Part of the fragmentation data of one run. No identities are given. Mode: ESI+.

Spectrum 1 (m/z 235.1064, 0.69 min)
111.053 -> 17, 151.039 -> 42, 235.106 -> 100

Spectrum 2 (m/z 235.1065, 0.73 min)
111.053 -> 17, 151.039 -> 46, 235.106 -> 100

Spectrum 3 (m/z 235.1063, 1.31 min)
111.053 -> 17, 151.039 -> 49, 235.106 -> 100

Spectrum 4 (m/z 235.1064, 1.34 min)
111.053 -> 15, 151.039 -> 48, 235.106 -> 100

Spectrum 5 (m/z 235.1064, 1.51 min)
111.053 -> 17, 151.039 -> 44, 235.106 -> 100

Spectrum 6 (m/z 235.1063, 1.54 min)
111.053 -> 18, 151.039 -> 47, 235.106 -> 100

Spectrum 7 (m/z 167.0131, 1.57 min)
54.958 -> 22, 58.933 -> 25, 59.006 -> 22, 62.090 -> 24, 76.966 -> 23, 121.088 -> 29, 143.966 -> 100, 167.010 -> 31

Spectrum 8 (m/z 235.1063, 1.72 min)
111.053 -> 17, 151.039 -> 48, 235.106 -> 100

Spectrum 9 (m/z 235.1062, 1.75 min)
111.053 -> 15, 151.039 -> 48, 235.106 -> 100

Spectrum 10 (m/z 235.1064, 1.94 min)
111.053 -> 18, 151.039 -> 50, 235.106 -> 100

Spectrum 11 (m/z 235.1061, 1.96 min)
111.053 -> 15, 151.039 -> 45, 235.105 -> 100

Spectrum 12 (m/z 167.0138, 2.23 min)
84.083 -> 34, 99.138 -> 33, 120.980 -> 33, 127.127 -> 36, 128.029 -> 36, 143.967 -> 100

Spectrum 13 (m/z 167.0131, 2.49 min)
72.994 -> 100, 83.011 -> 99, 106.112 -> 100, 128.059 -> 97

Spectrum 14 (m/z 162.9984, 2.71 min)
116.966 -> 14, 139.982 -> 100

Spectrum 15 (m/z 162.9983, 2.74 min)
116.966 -> 16, 139.982 -> 100

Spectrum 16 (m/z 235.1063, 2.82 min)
111.053 -> 17, 151.039 -> 44, 235.106 -> 100

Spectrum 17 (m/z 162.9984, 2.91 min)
116.966 -> 16, 139.982 -> 100

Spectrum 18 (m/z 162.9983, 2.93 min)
116.966 -> 13, 139.982 -> 100

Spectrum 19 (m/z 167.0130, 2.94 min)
96.991 -> 55, 120.981 -> 88, 121.065 -> 59, 121.100 -> 66, 143.967 -> 93, 149.059 -> 100

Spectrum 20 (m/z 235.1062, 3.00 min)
111.053 -> 18, 151.038 -> 48, 235.105 -> 100

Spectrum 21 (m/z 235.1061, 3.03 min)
111.053 -> 18, 151.039 -> 48, 235.106 -> 100

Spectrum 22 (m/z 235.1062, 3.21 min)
111.053 -> 17, 151.039 -> 51, 235.106 -> 100

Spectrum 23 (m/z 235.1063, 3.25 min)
111.053 -> 17, 151.039 -> 45, 235.106 -> 100

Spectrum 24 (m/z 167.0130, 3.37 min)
54.078 -> 43, 58.002 -> 46, 64.914 -> 40, 93.857 -> 42, 103.930 -> 50, 114.006 -> 52, 130.901 -> 49, 143.967 -> 100

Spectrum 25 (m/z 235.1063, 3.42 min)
111.053 -> 18, 151.039 -> 49, 235.106 -> 100

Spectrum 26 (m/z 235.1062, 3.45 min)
111.053 -> 19, 151.039 -> 49, 235.106 -> 100

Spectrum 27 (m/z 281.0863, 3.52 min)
108.044 -> 5, 124.087 -> 40, 125.090 -> 4, 158.007 -> 31, 176.017 -> 7, 204.043 -> 4, 205.047 -> 8, 206.039 -> 68, 213.113 -> 5, 281.087 -> 100

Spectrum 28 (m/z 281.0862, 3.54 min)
108.044 -> 5, 124.087 -> 41, 125.090 -> 3, 158.007 -> 30, 176.017 -> 5, 204.043 -> 4, 205.047 -> 6, 206.039 -> 65, 213.113 -> 4, 281.086 -> 100

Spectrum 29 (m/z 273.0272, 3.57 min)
108.044 -> 22, 156.011 -> 100, 157.015 -> 8, 158.007 -> 93, 273.027 -> 19

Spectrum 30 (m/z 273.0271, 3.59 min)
108.044 -> 23, 156.011 -> 100, 157.015 -> 8, 158.007 -> 90, 273.027 -> 17

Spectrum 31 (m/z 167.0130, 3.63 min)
52.929 -> 30, 79.104 -> 34, 120.981 -> 34, 143.967 -> 100, 150.822 -> 36, 152.022 -> 39

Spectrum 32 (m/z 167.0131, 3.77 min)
57.970 -> 41, 64.896 -> 37, 83.016 -> 44, 143.966 -> 100, 165.069 -> 45

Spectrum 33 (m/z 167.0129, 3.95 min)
62.072 -> 34, 119.027 -> 39, 122.145 -> 38, 125.873 -> 40, 138.173 -> 43, 140.975 -> 47, 143.967 -> 100

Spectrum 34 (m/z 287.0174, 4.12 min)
108.044 -> 13, 156.011 -> 100, 157.015 -> 7, 158.006 -> 12, 287.017 -> 11

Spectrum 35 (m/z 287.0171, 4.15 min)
108.044 -> 13, 156.011 -> 100, 158.007 -> 13, 287.017 -> 10

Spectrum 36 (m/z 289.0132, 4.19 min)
90.977 -> 13, 108.044 -> 15, 111.918 -> 4, 146.191 -> 4, 158.007 -> 100, 168.088 -> 5, 171.987 -> 5, 289.015 -> 11

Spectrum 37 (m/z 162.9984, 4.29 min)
116.966 -> 16, 139.982 -> 100

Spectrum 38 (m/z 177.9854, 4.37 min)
62.061 -> 28, 68.072 -> 25, 119.049 -> 100

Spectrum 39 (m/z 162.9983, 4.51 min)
116.966 -> 16, 139.982 -> 100

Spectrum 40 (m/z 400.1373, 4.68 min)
137.905 -> 5, 164.107 -> 10, 194.118 -> 11, 207.026 -> 13, 222.895 -> 5, 228.802 -> 6, 285.783 -> 6, 354.094 -> 10, 393.327 -> 5, 400.136 -> 100

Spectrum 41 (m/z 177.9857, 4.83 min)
57.980 -> 30, 86.027 -> 29, 109.938 -> 33, 119.048 -> 100

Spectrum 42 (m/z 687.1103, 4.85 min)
108.044 -> 20, 156.011 -> 100, 158.850 -> 5, 331.085 -> 8, 332.092 -> 48, 359.101 -> 29, 429.963 -> 5, 487.093 -> 13, 514.104 -> 9, 532.118 -> 5

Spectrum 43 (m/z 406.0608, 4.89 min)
73.982 -> 5, 93.058 -> 10, 108.044 -> 23, 156.011 -> 100, 172.011 -> 7, 231.801 -> 5, 251.062 -> 15, 275.214 -> 5, 349.024 -> 5, 406.065 -> 15

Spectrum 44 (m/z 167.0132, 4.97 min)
63.980 -> 38, 105.911 -> 45, 117.868 -> 45, 136.958 -> 43, 140.092 -> 40, 140.974 -> 76, 143.967 -> 100, 158.881 -> 43, 165.069 -> 48

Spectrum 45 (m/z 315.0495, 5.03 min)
124.087 -> 36, 144.002 -> 5, 154.108 -> 6, 170.086 -> 11, 191.969 -> 16, 204.044 -> 81, 206.039 -> 13, 211.097 -> 5, 315.049 -> 100

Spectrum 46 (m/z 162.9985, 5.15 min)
116.966 -> 16, 139.982 -> 100

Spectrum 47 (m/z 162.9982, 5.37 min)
116.966 -> 15, 139.982 -> 100, 153.998 -> 4

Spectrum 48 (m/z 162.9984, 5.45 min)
116.966 -> 14, 139.982 -> 100

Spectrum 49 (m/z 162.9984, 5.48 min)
116.966 -> 15, 139.982 -> 100

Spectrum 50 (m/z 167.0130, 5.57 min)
54.986 -> 37, 61.037 -> 48, 66.071 -> 43, 67.884 -> 39, 114.892 -> 39, 120.980 -> 78, 138.990 -> 42, 140.990 -> 41, 141.080 -> 52, 143.967 -> 100

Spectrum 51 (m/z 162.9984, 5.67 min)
116.966 -> 14, 139.982 -> 100, 153.998 -> 4

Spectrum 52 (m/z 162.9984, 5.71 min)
116.966 -> 15, 139.982 -> 100

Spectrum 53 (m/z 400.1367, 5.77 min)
156.011 -> 11, 185.042 -> 47, 216.102 -> 100, 226.083 -> 4, 238.083 -> 16, 239.091 -> 28, 244.821 -> 4, 336.356 -> 4, 400.134 -> 13

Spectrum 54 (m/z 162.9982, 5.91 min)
116.966 -> 14, 139.982 -> 100

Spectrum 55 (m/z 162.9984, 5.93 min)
116.966 -> 14, 139.982 -> 100

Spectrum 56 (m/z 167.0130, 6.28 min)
75.931 -> 54, 82.001 -> 65, 106.863 -> 57, 143.967 -> 100, 165.071 -> 95

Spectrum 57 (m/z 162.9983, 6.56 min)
116.966 -> 15, 139.982 -> 100, 153.998 -> 4

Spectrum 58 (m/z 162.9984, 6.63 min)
116.966 -> 17, 139.982 -> 100

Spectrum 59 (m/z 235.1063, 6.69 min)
111.053 -> 19, 151.039 -> 47, 217.100 -> 4, 235.106 -> 100

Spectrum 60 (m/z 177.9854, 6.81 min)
54.083 -> 27, 59.071 -> 27, 88.952 -> 30, 119.049 -> 100, 122.873 -> 36

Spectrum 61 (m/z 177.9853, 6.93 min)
63.984 -> 23, 80.899 -> 22, 90.083 -> 28, 119.048 -> 100, 135.932 -> 24, 136.899 -> 26, 154.968 -> 29

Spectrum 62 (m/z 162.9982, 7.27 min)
116.966 -> 14, 139.982 -> 100

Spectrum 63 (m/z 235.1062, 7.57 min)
111.053 -> 16, 151.039 -> 48, 235.106 -> 100

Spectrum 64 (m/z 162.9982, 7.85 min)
116.966 -> 15, 139.982 -> 100

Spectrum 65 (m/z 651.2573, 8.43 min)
77.049 -> 6, 132.099 -> 6, 181.172 -> 6, 249.829 -> 6, 268.085 -> 8, 286.090 -> 8, 336.121 -> 77, 337.124 -> 100, 338.125 -> 73, 437.395 -> 5

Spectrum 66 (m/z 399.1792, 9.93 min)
92.045 -> 3, 129.872 -> 3, 142.939 -> 5, 152.094 -> 3, 277.063 -> 3, 296.295 -> 5, 353.921 -> 3, 364.307 -> 3, 381.312 -> 3, 399.178 -> 100

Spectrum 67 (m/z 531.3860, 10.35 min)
59.043 -> 5, 531.386 -> 100

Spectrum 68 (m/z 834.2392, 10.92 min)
167.055 -> 60, 225.042 -> 30, 239.095 -> 82, 299.061 -> 100, 300.061 -> 36, 301.058 -> 41, 355.070 -> 85, 356.070 -> 38, 357.068 -> 51, 359.028 -> 46

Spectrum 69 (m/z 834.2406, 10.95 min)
167.055 -> 56, 225.042 -> 34, 239.094 -> 93, 299.061 -> 100, 300.061 -> 38, 301.058 -> 46, 355.069 -> 89, 356.069 -> 37, 357.067 -> 55, 359.027 -> 49

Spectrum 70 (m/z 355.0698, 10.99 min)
73.047 -> 7, 91.057 -> 100, 105.073 -> 7, 114.073 -> 15, 268.978 -> 30, 285.009 -> 70, 286.989 -> 26, 303.020 -> 47, 304.999 -> 6, 355.069 -> 76

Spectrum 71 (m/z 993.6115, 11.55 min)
201.112 -> 3, 313.238 -> 6, 401.218 -> 2, 481.276 -> 15, 535.322 -> 12, 536.324 -> 2, 681.373 -> 9, 735.420 -> 6, 912.204 -> 2, 993.609 -> 100

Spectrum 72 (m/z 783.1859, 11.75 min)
58.894 -> 1, 86.909 -> 2, 87.020 -> 5, 366.813 -> 1, 376.424 -> 1, 383.195 -> 1, 552.107 -> 1, 597.670 -> 1, 767.173 -> 1, 783.184 -> 100

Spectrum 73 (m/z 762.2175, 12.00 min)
91.057 -> 33, 167.055 -> 53, 239.094 -> 32, 241.092 -> 33, 299.061 -> 69, 300.062 -> 54, 301.058 -> 100, 302.059 -> 28, 359.028 -> 29, 361.025 -> 74

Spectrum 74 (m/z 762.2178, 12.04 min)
91.057 -> 38, 167.055 -> 70, 239.095 -> 39, 241.092 -> 32, 299.061 -> 76, 300.062 -> 53, 301.059 -> 100, 359.028 -> 32, 360.028 -> 31, 361.025 -> 72

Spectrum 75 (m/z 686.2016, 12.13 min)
91.057 -> 45, 167.055 -> 34, 225.042 -> 28, 239.094 -> 44, 299.061 -> 24, 355.069 -> 28, 357.067 -> 31, 359.027 -> 89, 360.028 -> 53, 361.025 -> 100

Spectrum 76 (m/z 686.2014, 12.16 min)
91.057 -> 45, 167.055 -> 40, 225.043 -> 31, 239.095 -> 48, 299.061 -> 23, 355.070 -> 29, 357.068 -> 33, 359.028 -> 93, 360.028 -> 50, 361.026 -> 100

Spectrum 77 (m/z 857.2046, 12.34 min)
64.932 -> 1, 75.950 -> 1, 90.117 -> 1, 91.939 -> 1, 268.949 -> 2, 426.676 -> 1, 474.725 -> 1, 857.204 -> 100

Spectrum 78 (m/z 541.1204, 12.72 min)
90.120 -> 4, 149.084 -> 4, 165.842 -> 5, 250.187 -> 5, 290.885 -> 4, 387.889 -> 4, 390.316 -> 4, 487.454 -> 4, 523.235 -> 4, 541.119 -> 100

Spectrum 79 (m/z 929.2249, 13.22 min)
69.069 -> 2, 89.051 -> 2, 108.855 -> 2, 114.123 -> 2, 126.168 -> 2, 185.139 -> 2, 202.121 -> 2, 339.661 -> 2, 425.753 -> 2, 929.222 -> 100

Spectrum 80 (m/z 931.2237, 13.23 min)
117.881 -> 2, 161.183 -> 2, 231.909 -> 2, 239.154 -> 2, 320.667 -> 2, 415.121 -> 2, 423.111 -> 2, 692.373 -> 2, 817.827 -> 2, 931.222 -> 100

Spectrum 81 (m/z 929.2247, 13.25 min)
85.994 -> 5, 205.239 -> 5, 279.711 -> 5, 287.799 -> 5, 380.103 -> 5, 481.165 -> 5, 587.355 -> 4, 608.793 -> 5, 874.243 -> 5, 929.224 -> 100

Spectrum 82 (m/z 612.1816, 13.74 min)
91.057 -> 42, 167.055 -> 28, 239.095 -> 56, 241.092 -> 23, 285.009 -> 20, 299.061 -> 38, 301.059 -> 31, 355.069 -> 59, 356.070 -> 35, 357.067 -> 100

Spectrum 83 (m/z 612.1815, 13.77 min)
91.057 -> 43, 167.055 -> 32, 239.094 -> 59, 241.091 -> 24, 285.009 -> 22, 299.061 -> 35, 301.059 -> 35, 355.069 -> 61, 356.070 -> 40, 357.067 -> 100

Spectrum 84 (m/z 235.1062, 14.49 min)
111.053 -> 16, 131.974 -> 3, 151.039 -> 50, 211.927 -> 3, 229.927 -> 2, 235.106 -> 100

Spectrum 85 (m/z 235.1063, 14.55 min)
111.053 -> 15, 131.974 -> 4, 151.039 -> 42, 211.927 -> 2, 229.927 -> 3, 235.106 -> 100

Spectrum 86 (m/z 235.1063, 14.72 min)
111.053 -> 17, 131.974 -> 2, 151.039 -> 45, 207.054 -> 2, 211.927 -> 2, 229.927 -> 3, 235.106 -> 100

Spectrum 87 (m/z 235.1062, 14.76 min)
111.053 -> 17, 131.974 -> 2, 151.039 -> 43, 211.925 -> 4, 235.106 -> 100

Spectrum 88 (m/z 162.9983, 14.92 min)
116.966 -> 12, 139.982 -> 100

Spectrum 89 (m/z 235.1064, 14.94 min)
111.053 -> 17, 151.039 -> 43, 207.053 -> 2, 211.927 -> 2, 229.927 -> 2, 235.106 -> 100

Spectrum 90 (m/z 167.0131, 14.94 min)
53.973 -> 67, 60.984 -> 52, 69.061 -> 60, 120.980 -> 73, 137.894 -> 57, 143.967 -> 100, 150.992 -> 57, 155.134 -> 70

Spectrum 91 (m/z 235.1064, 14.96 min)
111.053 -> 17, 113.963 -> 2, 151.039 -> 46, 207.053 -> 2, 229.928 -> 2, 235.106 -> 100

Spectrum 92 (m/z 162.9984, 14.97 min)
116.966 -> 15, 139.982 -> 100

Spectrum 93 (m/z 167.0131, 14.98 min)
70.959 -> 54, 87.934 -> 39, 107.085 -> 64, 120.980 -> 66, 143.967 -> 100, 145.962 -> 45, 149.095 -> 79, 151.809 -> 43, 165.070 -> 70

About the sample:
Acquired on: LTQ Orbitrap Elite
Sample: run type: pooled QC
Title: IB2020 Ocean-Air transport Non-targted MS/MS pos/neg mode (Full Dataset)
